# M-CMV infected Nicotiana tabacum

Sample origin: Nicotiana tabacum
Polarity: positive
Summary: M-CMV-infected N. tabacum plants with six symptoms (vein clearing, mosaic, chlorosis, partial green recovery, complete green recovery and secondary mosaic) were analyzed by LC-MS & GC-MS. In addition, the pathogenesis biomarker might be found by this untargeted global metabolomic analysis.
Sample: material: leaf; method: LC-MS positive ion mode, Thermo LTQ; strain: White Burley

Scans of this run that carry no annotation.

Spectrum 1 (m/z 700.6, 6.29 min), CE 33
683.5 999
429.4 91

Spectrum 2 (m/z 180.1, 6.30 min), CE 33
163.1 999
134.0 573
133.0 500
162.4 304
135.0 152
131.8 111
161.0 102
148.0 95
147.0 49
151.0 47

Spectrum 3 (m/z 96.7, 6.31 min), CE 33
95.9 999
96.8 651

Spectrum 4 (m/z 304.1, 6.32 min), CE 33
286.9 999
199.1 190
286.3 125
285.5 42

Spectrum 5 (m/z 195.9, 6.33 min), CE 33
163.9 999
163.2 185
177.1 103
178.1 42
181.8 42

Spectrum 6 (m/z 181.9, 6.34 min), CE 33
150.1 999
134.0 425
167.7 268
149.2 223
133.0 204
135.1 193
163.1 98
164.0 46

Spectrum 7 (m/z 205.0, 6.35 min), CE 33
187.0 999
186.1 610
170.1 277
169.1 98
187.9 68
149.0 54

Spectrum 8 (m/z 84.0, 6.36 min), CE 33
83.9 999

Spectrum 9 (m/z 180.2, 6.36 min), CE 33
163.0 999
134.1 607
132.9 572
147.9 183
162.1 137
135.0 124
131.9 111
161.1 73
151.0 51
165.8 50

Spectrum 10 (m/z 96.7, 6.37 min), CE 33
96.9 999
95.9 779

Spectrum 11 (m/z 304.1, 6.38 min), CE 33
286.8 999
198.9 158

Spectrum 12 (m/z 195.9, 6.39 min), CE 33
163.9 999
181.7 46

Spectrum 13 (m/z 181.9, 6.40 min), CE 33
149.8 999
134.0 789
133.0 360
135.1 319
167.8 265
149.1 196
163.1 128
164.0 94
136.1 50

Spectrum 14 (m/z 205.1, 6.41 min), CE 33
187.1 999
186.0 703
170.0 291
169.0 108
149.0 66
187.9 62

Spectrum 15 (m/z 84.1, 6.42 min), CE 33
83.9 999

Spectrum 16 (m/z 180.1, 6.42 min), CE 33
163.0 999
133.0 629
134.0 488
162.1 139
135.1 129
132.0 127
148.0 93
161.0 87
151.0 63

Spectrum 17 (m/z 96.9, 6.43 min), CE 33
97.0 999
69.1 14

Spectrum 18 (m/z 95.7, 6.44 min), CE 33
95.9 999
67.0 9

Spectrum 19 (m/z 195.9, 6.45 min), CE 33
163.9 999
181.7 46

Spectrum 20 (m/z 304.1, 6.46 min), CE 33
287.0 999
286.3 261
199.2 217
271.9 46

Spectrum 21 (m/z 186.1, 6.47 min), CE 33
154.0 999
169.0 523
168.1 459
167.0 369
171.8 197
153.2 189
109.9 124
157.1 106
139.0 80
151.0 65

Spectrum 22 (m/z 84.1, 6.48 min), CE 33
83.9 999

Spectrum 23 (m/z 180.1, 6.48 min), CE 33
163.1 999
133.0 644
134.0 591
131.9 163
162.0 137
135.0 128
161.0 88
150.9 75
147.9 52

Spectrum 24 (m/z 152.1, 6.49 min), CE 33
134.9 999
123.0 669
124.0 129
152.0 111
133.1 94

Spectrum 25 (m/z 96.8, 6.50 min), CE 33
96.8 999
68.1 8
78.9 3

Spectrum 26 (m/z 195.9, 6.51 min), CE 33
163.8 999
181.8 47

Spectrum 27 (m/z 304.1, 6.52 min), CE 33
287.0 999
286.4 288
199.2 223

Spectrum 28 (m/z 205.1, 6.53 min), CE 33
187.0 999
186.1 687
170.0 221
149.0 104
168.9 95
188.1 70

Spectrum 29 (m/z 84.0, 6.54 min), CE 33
83.9 999
83.0 22

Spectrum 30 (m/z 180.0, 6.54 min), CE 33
163.1 999
133.0 733
134.0 582
162.4 354
132.0 156
135.0 139
161.1 124
151.2 68
146.9 65
148.0 60
152.2 40

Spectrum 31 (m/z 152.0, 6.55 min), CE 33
134.9 999
123.1 704
134.3 113
132.9 108
124.0 105
152.1 99

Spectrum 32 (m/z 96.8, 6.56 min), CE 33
96.9 999
69.0 8

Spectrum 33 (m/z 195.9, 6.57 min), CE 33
163.8 999
181.7 52

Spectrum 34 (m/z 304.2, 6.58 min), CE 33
286.8 999
199.1 158

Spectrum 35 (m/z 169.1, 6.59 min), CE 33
141.1 999
151.1 282
152.0 116
140.2 103
150.0 78
122.0 70
136.9 62
123.0 54

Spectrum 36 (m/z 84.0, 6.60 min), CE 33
83.8 999

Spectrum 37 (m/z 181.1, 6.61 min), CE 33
133.9 999
132.9 647
163.0 462
135.0 221
148.9 115
162.2 106
132.2 80

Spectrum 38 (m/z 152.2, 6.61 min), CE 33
135.0 999
123.0 598
124.0 112
134.2 98
133.0 92
152.1 90
125.1 40

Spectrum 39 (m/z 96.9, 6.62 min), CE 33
96.9 999
95.9 503

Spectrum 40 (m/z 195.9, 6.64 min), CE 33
163.9 999
163.3 80
181.7 47
177.1 42
